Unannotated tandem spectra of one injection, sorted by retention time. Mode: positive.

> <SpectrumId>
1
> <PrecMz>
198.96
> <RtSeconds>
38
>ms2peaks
97.83 27
120.94 27
122.95 32
131.18 27
134.94 27
135.94 28
136.97 27
138.96 52
140.96 33
148.94 27
155.99 31
156.96 100
158.97 64
166.22 27
166.96 25
174.97 63
175.98 24
176.97 45

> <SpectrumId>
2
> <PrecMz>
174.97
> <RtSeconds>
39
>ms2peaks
88.52 19
104.55 18
116.97 23
118.93 19
121.95 20
123.75 19
123.96 18
124.95 20
124.98 19
134.94 22
138.95 46
138.97 19
139.95 21
152.95 19
156.97 100
158.96 21
170.92 18
174.97 84

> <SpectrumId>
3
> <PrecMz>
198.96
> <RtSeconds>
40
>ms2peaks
91.48 32
122.95 64
131.22 28
134.90 28
134.94 45
138.95 62
139.97 28
140.96 46
144.95 33
148.95 29
152.95 28
157.96 29
158.97 53
174.97 100
175.97 31
177.98 29
179.91 28
196.89 31

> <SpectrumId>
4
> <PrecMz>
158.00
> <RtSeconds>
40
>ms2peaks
88.95 79
89.95 32
97.96 28
106.96 71
108.96 29
111.96 24
113.79 27
115.97 76
116.47 24
116.94 23
116.99 24
124.98 100
133.98 69
134.94 22
134.98 25
142.98 29
143.48 27
152.95 35

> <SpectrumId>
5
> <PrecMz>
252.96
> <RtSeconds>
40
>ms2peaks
80.17 26
88.12 23
115.96 24
121.90 22
144.51 27
168.12 23
177.05 24
191.94 30
193.77 24
198.93 97
198.96 28
200.93 29
216.94 89
230.93 25
234.94 100
235.95 28
242.42 23
252.94 26

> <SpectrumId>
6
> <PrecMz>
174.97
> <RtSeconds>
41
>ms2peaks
76.24 34
84.17 29
89.03 38
115.97 84
119.64 34
120.94 35
122.94 32
132.06 30
133.98 100
138.95 49
141.02 31
154.96 35
156.96 45
159.95 33
160.96 36
163.97 30
173.47 44
174.97 40

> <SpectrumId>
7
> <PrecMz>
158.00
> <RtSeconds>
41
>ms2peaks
64.41 28
88.95 34
97.96 43
105.89 26
106.96 61
107.47 29
113.79 22
115.97 100
116.93 27
120.95 31
124.97 28
133.98 44
134.48 46
134.94 23
134.97 24
138.95 35
142.99 36
143.48 27

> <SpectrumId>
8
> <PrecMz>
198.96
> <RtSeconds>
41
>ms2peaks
53.32 25
104.31 28
116.93 45
120.96 41
122.95 28
123.04 23
134.95 23
138.95 60
138.97 26
145.96 22
148.96 25
156.97 100
158.97 60
168.92 24
170.96 22
172.57 25
174.97 81
176.98 29

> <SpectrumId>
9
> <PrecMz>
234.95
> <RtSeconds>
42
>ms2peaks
54.83 34
112.26 32
120.96 34
160.92 31
170.96 31
174.99 36
180.92 42
183.44 35
186.92 38
194.93 33
195.92 32
198.88 33
198.91 48
198.94 58
200.93 46
216.93 54
216.98 32
234.95 100

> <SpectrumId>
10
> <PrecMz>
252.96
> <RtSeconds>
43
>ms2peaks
52.25 25
120.95 19
124.26 23
138.96 20
164.46 20
167.72 24
167.91 24
168.93 21
198.93 100
216.94 45
217.94 20
217.97 20
230.40 20
231.42 28
234.95 68
235.95 35
250.86 21
252.95 21

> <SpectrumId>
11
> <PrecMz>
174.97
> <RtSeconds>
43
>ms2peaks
66.05 14
70.80 15
87.85 24
89.45 15
96.22 18
97.96 30
118.97 15
122.95 30
130.91 15
133.98 16
138.95 53
138.97 24
139.95 26
140.95 44
143.98 16
144.97 20
156.96 100
174.97 55

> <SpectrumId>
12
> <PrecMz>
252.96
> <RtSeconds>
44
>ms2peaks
47.34 14
57.84 13
120.96 16
135.94 15
135.98 16
149.90 13
165.90 13
168.92 14
180.92 26
198.93 68
200.93 26
216.94 52
218.93 15
221.92 17
230.93 15
234.95 100
236.95 29
252.96 15

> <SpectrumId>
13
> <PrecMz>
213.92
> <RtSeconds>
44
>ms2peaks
61.30 31
88.96 32
97.96 32
106.97 31
107.96 26
116.96 29
124.97 100
132.73 28
133.98 50
134.00 29
134.95 27
136.48 39
142.98 38
155.91 27
155.96 26
172.96 30
174.97 27
174.99 27

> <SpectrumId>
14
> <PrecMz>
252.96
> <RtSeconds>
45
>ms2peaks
83.71 12
140.92 14
176.16 18
182.94 13
194.91 14
198.93 58
208.93 39
212.92 23
214.91 12
216.94 58
216.98 14
231.94 14
234.95 100
235.95 19
236.95 20
239.94 12
240.94 13
252.95 44

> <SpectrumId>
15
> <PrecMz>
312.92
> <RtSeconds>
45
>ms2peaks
50.37 39
117.82 27
174.90 29
206.90 44
230.29 28
238.66 33
240.90 30
245.88 28
246.91 45
251.72 27
263.89 37
264.39 36
273.89 32
276.91 100
278.92 36
292.90 29
294.92 79
295.19 30

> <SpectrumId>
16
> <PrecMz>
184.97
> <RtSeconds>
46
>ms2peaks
56.18 24
56.21 20
88.44 23
92.54 20
98.96 24
106.96 41
115.97 100
116.94 22
118.94 25
124.98 60
133.98 40
134.48 24
134.94 27
135.94 20
135.98 22
142.98 23
144.98 23
156.98 35

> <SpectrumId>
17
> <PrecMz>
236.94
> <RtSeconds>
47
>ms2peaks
116.67 47
134.95 54
152.96 49
156.97 54
167.92 46
171.94 65
172.48 60
178.92 53
180.92 92
183.91 59
198.93 100
199.92 56
204.94 52
208.92 92
208.95 53
213.93 60
218.95 80
236.95 47

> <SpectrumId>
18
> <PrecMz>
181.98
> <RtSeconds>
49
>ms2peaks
45.74 28
48.09 27
88.95 49
97.96 25
98.46 25
106.97 56
115.97 39
116.46 31
120.95 30
127.95 28
133.98 100
134.94 28
142.99 58
152.95 25
156.97 26
168.92 27
174.97 27
178.96 27

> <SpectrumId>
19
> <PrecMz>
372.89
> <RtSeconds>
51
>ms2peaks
191.94 40
222.77 49
239.19 33
240.40 40
244.88 33
245.89 50
253.38 37
285.11 38
307.85 43
315.38 33
318.86 55
331.87 36
336.90 33
346.87 37
347.85 34
354.89 100
355.88 63
372.88 53

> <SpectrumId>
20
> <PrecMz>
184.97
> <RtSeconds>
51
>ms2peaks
71.90 25
83.56 21
88.95 28
98.45 24
106.96 23
107.46 25
107.96 21
115.97 50
116.47 21
124.97 23
133.91 28
133.98 100
134.48 29
140.95 23
142.98 26
156.97 23
163.96 23
176.90 33

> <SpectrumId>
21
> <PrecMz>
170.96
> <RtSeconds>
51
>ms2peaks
58.19 25
102.96 45
106.96 26
115.97 54
116.47 34
116.94 32
120.94 45
124.98 56
127.94 54
130.99 46
133.98 45
134.94 100
135.94 32
137.71 35
147.48 28
148.92 34
152.94 32
170.95 30

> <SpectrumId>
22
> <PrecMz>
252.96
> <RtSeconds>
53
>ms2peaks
56.29 24
78.97 18
116.94 21
122.53 22
158.98 21
180.91 60
186.40 19
198.92 91
199.92 41
201.93 18
216.94 100
216.99 20
229.92 24
234.95 100
235.95 19
236.95 37
252.94 33
252.96 55

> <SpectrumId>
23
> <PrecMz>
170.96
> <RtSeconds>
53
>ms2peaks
89.45 42
97.96 40
115.96 100
116.93 43
125.74 43
132.90 39
133.98 59
134.94 45
134.99 46
143.95 31
145.95 45
152.95 43
170.96 24

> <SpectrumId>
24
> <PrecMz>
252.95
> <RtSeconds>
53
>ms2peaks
126.86 23
136.95 19
152.54 21
165.60 21
168.93 19
171.93 25
181.43 20
198.93 85
198.96 21
199.92 24
208.92 24
216.93 70
217.94 36
218.95 21
234.95 100
235.95 23
236.95 26
252.96 33

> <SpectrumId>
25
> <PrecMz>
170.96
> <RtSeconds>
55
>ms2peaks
48.74 32
68.54 24
82.65 26
85.90 26
106.96 38
110.97 29
116.47 33
116.93 100
118.94 28
120.97 38
122.97 26
124.99 34
125.47 31
133.98 37
134.94 83
142.98 26
145.95 36
152.95 28

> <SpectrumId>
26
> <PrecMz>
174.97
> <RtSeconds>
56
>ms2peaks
69.74 26
70.23 20
97.96 24
116.97 19
120.96 27
124.95 23
124.97 28
135.98 18
138.95 77
139.95 28
142.98 31
148.95 21
149.01 25
156.96 42
156.99 18
158.97 38
160.98 28
174.97 100

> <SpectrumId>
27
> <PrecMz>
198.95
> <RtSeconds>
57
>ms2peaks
97.44 26
102.95 36
107.48 29
112.96 36
114.98 26
116.93 26
120.96 27
138.95 86
139.95 27
140.96 32
141.96 28
148.95 34
156.96 42
156.97 89
157.96 57
158.97 100
174.97 33
176.89 45

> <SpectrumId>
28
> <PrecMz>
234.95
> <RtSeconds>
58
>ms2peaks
46.23 55
87.29 38
133.91 32
137.24 41
142.99 41
143.99 35
150.92 36
174.98 36
180.92 42
182.91 43
186.92 38
197.02 38
198.93 60
200.92 53
214.93 34
216.94 35
217.94 42
234.95 100

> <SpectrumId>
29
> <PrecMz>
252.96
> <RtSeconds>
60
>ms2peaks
61.13 16
104.63 17
147.75 17
177.91 24
178.93 17
180.92 30
193.95 16
198.93 84
200.92 16
203.95 17
208.92 21
216.94 22
229.91 20
231.10 18
234.95 100
235.95 21
248.45 16
252.96 19

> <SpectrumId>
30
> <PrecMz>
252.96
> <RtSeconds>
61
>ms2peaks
76.18 23
90.28 24
101.12 23
133.92 20
136.93 26
157.93 22
165.54 22
168.92 24
182.91 24
197.74 21
198.93 86
199.93 21
216.94 100
223.93 24
234.95 73
235.95 20
236.95 52
239.94 20

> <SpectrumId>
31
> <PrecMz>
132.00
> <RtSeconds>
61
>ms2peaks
116.93 100

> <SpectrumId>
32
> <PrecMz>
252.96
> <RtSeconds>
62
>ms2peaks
52.31 16
55.18 14
73.01 13
108.57 14
120.96 15
127.00 14
135.09 14
138.97 13
182.91 13
198.93 35
208.93 16
209.92 16
214.93 23
216.94 56
217.94 23
234.95 100
250.97 14
252.96 13

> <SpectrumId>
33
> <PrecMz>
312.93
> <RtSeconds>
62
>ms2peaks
97.66 55
104.70 68
154.17 56
155.19 74
194.91 65
204.90 77
213.93 59
224.92 72
226.91 67
242.93 60
247.96 62
258.90 90
276.90 94
290.92 83
291.76 72
294.92 100
295.93 65
297.90 64

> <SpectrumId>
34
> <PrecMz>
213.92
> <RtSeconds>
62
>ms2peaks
97.96 26
106.96 78
115.97 100
124.97 25
125.47 29
133.98 51
134.98 27
142.99 26
144.99 25
145.95 25
146.91 29
151.94 29
152.95 37
163.97 24
168.93 24
173.47 29
198.00 46
204.43 26

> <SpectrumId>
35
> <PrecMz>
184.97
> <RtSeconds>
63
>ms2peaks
60.61 26
87.46 28
88.95 24
106.96 41
115.96 100
124.97 64
125.97 26
133.96 25
133.98 54
134.48 28
134.49 27
134.94 53
134.96 24
136.57 27
152.96 34
163.96 24
164.46 29
174.97 24

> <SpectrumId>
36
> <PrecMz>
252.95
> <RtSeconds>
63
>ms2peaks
88.27 22
129.99 17
148.95 20
156.98 23
157.04 16
170.97 20
173.93 21
186.94 19
198.93 100
199.92 19
200.93 17
211.92 18
212.92 27
213.94 18
216.94 67
233.15 20
234.95 99
252.95 28

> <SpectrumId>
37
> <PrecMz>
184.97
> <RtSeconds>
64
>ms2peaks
61.13 18
88.96 21
97.96 15
98.46 17
98.96 16
106.96 17
113.49 16
115.96 27
115.98 17
124.97 50
127.46 17
133.98 60
140.95 16
142.99 100
152.96 17
172.97 16
174.98 15
182.96 17

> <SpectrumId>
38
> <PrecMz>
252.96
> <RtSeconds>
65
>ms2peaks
62.57 24
88.13 19
128.57 18
172.97 19
180.92 31
198.93 92
199.93 24
208.93 23
209.93 20
216.94 54
217.94 21
218.93 23
229.91 21
234.95 100
235.94 25
239.41 18
252.94 35
252.97 36

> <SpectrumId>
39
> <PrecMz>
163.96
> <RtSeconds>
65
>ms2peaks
49.38 53
72.35 50
88.95 46
97.96 50
102.96 65
106.96 100
113.96 40
117.05 45
122.96 44
124.97 49
127.95 43
133.98 57
134.94 37
134.98 45
135.98 56
142.98 45
148.03 36
163.96 51

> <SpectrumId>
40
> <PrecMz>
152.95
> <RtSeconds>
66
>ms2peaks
79.56 20
84.93 36
87.40 51
97.96 37
115.94 40
115.97 51
116.93 35
124.98 62
134.94 100
152.95 31
153.26 20

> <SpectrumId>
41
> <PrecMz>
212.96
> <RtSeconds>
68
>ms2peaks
76.82 26
88.61 29
97.96 100
115.97 77
116.97 25
117.97 30
124.97 77
125.47 33
125.97 30
133.98 83
134.97 31
142.98 34
156.97 27
160.91 26
163.96 28
172.97 39
174.99 25
196.95 27

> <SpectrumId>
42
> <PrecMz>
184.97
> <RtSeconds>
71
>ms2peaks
65.46 34
88.96 31
107.96 32
115.97 100
116.93 55
120.95 38
124.77 32
124.97 87
125.47 39
126.97 33
133.98 76
134.01 33
137.35 34
142.98 51
145.95 34
152.95 32
156.96 51
162.97 32

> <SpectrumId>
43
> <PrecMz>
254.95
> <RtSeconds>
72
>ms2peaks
140.97 27
159.11 25
161.41 29
180.92 37
192.92 25
195.92 25
198.93 100
200.93 29
201.92 47
203.92 31
210.93 40
216.94 47
217.94 36
218.94 40
221.93 32
234.95 95
236.94 45
252.98 26

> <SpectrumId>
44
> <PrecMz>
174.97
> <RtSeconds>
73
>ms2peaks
61.78 24
88.51 24
106.96 25
116.93 26
118.70 29
120.95 38
122.95 41
125.26 25
133.99 35
135.84 25
138.05 33
138.95 36
156.96 100
158.97 32
163.95 28
166.96 35
170.97 28
174.98 42

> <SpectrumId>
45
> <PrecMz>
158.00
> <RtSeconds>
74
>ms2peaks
97.96 87
106.97 42
109.87 40
115.97 39
115.99 47
116.89 37
116.94 73
116.95 59
124.82 39
124.98 100
125.97 62
128.96 38
133.98 88
134.94 41
134.98 41
142.98 50
145.98 40
152.95 38

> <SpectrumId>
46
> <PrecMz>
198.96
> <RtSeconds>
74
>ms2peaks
102.38 26
102.95 21
113.71 21
115.98 21
121.95 22
122.95 39
123.95 21
138.96 100
140.96 53
156.96 56
158.97 24
161.00 21
162.98 26
174.97 58
175.98 23
176.98 39
177.98 24
192.98 34

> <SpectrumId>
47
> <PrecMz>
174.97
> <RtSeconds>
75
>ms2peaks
51.49 16
60.13 20
94.09 20
97.96 26
116.93 41
118.93 20
120.95 42
125.59 20
133.97 22
134.48 26
136.97 22
138.95 52
139.96 19
144.98 24
156.67 23
156.96 100
157.96 16
174.97 53

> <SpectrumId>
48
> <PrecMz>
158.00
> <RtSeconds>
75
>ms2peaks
48.06 22
64.00 17
70.42 22
88.95 19
97.96 16
106.94 20
106.96 37
115.97 23
116.19 16
119.92 17
124.98 20
133.98 100
134.98 24
135.97 16
140.96 17
142.99 18
143.98 20
152.96 21

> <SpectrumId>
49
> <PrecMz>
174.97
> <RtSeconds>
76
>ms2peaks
45.01 34
50.97 20
59.15 24
84.94 22
106.99 20
107.96 26
115.97 23
116.93 25
122.95 20
124.98 56
134.94 44
138.95 39
142.98 28
147.94 22
156.96 100
158.97 45
163.96 20
174.97 46

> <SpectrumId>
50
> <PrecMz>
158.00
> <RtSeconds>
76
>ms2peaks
47.93 17
89.96 32
97.37 20
97.96 24
106.97 23
107.47 19
115.97 41
116.47 18
116.94 17
116.97 19
120.94 18
124.97 26
133.98 100
134.48 21
134.94 26
134.98 16
138.96 22
142.98 33

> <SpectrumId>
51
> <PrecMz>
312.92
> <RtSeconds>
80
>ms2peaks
140.08 25
162.92 26
192.92 29
211.82 21
227.88 22
240.93 29
241.86 24
245.86 25
248.94 25
258.90 22
261.41 33
261.91 25
269.92 23
290.90 24
294.92 100
295.92 49
299.91 26
308.92 24

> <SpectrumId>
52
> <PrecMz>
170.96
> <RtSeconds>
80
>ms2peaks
48.65 16
71.53 74
80.16 61
116.93 90
124.99 73
125.99 39
133.74 22
133.97 54
134.94 100
135.96 13
139.95 42
152.95 85
156.97 23
163.96 52
170.96 100

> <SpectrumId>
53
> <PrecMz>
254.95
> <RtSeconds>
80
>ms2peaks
76.57 16
90.88 17
140.46 17
144.08 16
145.89 18
150.91 16
162.94 17
168.93 17
172.99 17
176.98 15
180.92 39
198.93 46
200.93 26
208.94 15
216.94 53
218.93 30
234.95 100
236.94 25

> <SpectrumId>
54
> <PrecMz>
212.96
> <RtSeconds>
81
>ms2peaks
88.95 59
106.00 24
106.96 42
115.97 26
124.98 42
125.47 24
133.98 100
134.00 28
136.95 23
142.99 50
143.49 43
154.93 25
155.45 24
156.97 47
174.98 25
175.95 26
178.93 24
194.95 25

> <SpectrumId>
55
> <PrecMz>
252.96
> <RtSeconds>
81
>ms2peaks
79.80 13
84.96 12
120.96 12
154.96 14
164.96 16
181.92 14
195.35 15
198.93 66
199.84 13
199.92 13
199.93 12
216.94 49
217.94 12
219.94 12
222.42 18
234.95 100
234.98 12
237.31 17

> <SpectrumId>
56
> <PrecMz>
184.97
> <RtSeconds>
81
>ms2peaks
65.43 19
79.33 23
88.78 15
99.52 17
101.94 16
106.97 58
107.96 22
115.97 50
116.98 18
120.95 29
125.97 18
126.97 19
133.98 100
134.98 22
138.96 28
142.98 17
164.96 16
174.98 20

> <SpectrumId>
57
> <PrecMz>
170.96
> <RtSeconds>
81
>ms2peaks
64.87 42
88.01 46
88.77 54
94.50 57
97.96 59
98.53 61
106.97 98
107.46 57
110.97 68
116.93 76
124.97 57
129.08 42
130.01 50
134.94 76
134.98 53
136.94 52
152.95 100
170.96 62

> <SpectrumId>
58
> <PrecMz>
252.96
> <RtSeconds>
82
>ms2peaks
105.08 22
120.96 23
131.10 29
136.74 27
148.99 23
170.98 22
180.92 32
195.91 24
198.93 70
199.92 64
200.95 26
208.93 32
214.91 23
216.94 96
232.02 24
234.95 100
236.94 22
252.96 47

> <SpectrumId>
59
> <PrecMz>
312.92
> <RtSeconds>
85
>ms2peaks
111.04 44
176.93 36
191.94 38
224.93 36
230.52 53
243.91 46
244.91 37
245.89 33
246.89 35
255.90 36
258.90 100
260.92 43
264.38 38
272.88 40
276.92 45
294.93 98
295.92 48
312.93 36

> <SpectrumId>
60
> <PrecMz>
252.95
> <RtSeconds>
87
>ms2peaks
104.92 24
115.79 22
149.53 22
158.75 23
167.91 31
172.91 23
175.47 22
180.92 21
184.99 26
198.93 80
199.73 22
200.93 67
203.91 23
208.93 26
216.94 78
218.93 32
234.95 100
252.95 61

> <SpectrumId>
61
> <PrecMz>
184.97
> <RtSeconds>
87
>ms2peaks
88.95 76
89.95 38
97.96 29
106.96 30
115.97 26
116.93 31
120.95 28
124.97 100
125.97 31
127.94 35
133.98 62
135.94 31
142.99 29
145.94 40
154.96 29
156.97 32
157.98 31
163.97 36

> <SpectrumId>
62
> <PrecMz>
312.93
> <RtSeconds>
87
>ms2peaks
105.27 17
180.15 19
219.01 24
231.93 16
243.93 16
245.89 20
258.89 44
259.89 17
260.89 16
263.89 17
276.91 58
278.90 20
278.93 17
294.92 100
294.96 18
295.92 18
296.90 18
312.58 17

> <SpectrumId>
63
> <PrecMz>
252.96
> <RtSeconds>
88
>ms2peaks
134.93 18
146.92 22
150.91 17
153.79 19
174.74 18
198.92 68
198.96 19
199.92 26
200.91 28
200.93 48
205.08 20
212.40 25
216.94 61
234.95 100
235.94 24
236.94 19
248.93 18
252.96 46

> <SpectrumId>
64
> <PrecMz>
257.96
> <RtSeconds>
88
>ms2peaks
86.45 51
97.99 43
140.92 43
156.83 65
172.97 58
177.91 43
179.92 52
182.98 46
194.91 43
198.00 45
198.91 53
198.93 38
200.93 80
216.94 100
217.93 54
234.94 41
236.94 41
254.94 49

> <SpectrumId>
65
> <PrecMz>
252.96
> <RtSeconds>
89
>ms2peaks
99.07 15
154.68 15
154.91 15
156.98 19
157.17 17
168.98 15
173.93 15
181.08 15
182.93 14
198.93 69
208.92 29
216.94 100
217.94 20
224.53 16
234.95 31
236.96 25
239.93 18
252.95 31

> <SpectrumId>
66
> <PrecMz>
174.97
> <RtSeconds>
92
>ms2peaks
62.87 28
70.69 24
89.45 24
97.96 26
98.83 28
119.43 26
120.95 26
122.94 37
124.98 27
133.98 26
134.48 24
135.97 31
138.95 100
139.95 27
140.98 25
156.96 54
158.97 40
174.98 81

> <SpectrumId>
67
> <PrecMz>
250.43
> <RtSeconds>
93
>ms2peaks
50.90 20
57.48 18
61.67 18
111.02 17
132.91 18
154.40 18
168.91 18
173.46 18
177.91 17
180.92 26
183.00 18
185.90 21
186.96 21
198.93 29
198.97 17
216.95 35
234.95 100
235.95 17

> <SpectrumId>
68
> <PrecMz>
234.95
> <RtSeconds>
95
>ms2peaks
50.10 30
55.89 27
88.96 32
104.97 31
125.94 27
139.92 28
167.92 28
168.92 34
175.48 27
180.92 35
186.94 39
198.93 68
209.43 28
216.94 70
217.94 70
218.94 36
230.93 35
234.95 100

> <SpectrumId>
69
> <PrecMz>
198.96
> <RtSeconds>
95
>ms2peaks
47.09 23
58.68 25
71.75 28
96.45 23
113.54 25
120.95 24
134.94 24
138.95 100
140.96 37
148.96 24
156.97 54
158.97 44
168.97 30
174.97 73
175.97 24
176.98 27
178.90 24
180.99 31

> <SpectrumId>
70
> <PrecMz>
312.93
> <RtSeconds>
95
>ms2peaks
135.94 41
200.85 48
226.39 41
230.95 43
235.44 43
237.86 54
243.93 50
245.92 47
258.90 51
260.89 42
267.91 59
276.90 72
277.90 42
290.91 53
294.92 100
294.96 59
296.91 66
299.90 41

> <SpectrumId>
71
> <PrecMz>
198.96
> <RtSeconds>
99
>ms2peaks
52.83 25
61.96 21
62.34 21
65.01 21
72.20 19
120.95 21
128.95 17
138.96 54
138.96 31
139.56 23
139.95 30
140.96 24
156.96 49
158.97 57
170.97 20
174.97 100
175.02 17
192.99 18

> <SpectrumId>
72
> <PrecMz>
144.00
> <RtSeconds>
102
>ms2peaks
57.31 48
97.96 100
98.50 10
106.96 52
113.63 29
115.97 93
117.71 22
124.97 45
125.98 30
130.81 58
131.96 26
133.98 35
134.94 47
134.98 51

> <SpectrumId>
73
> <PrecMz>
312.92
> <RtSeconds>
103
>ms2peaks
49.61 28
139.94 25
173.93 33
174.91 23
198.89 32
198.93 23
222.94 25
242.93 23
256.64 28
258.89 45
276.91 44
277.90 24
287.91 28
292.90 28
294.92 100
295.92 25
296.92 31
299.10 25

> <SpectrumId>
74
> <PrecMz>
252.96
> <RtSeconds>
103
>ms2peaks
54.04 19
56.61 21
126.40 22
138.38 21
149.03 21
156.47 21
156.98 20
163.96 19
179.67 20
183.92 21
193.95 20
198.93 75
216.94 85
218.93 28
234.95 100
236.95 30
239.91 19
252.95 37

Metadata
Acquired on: maXis
Run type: blank
Project: ICBG Stuffs Upload
Repository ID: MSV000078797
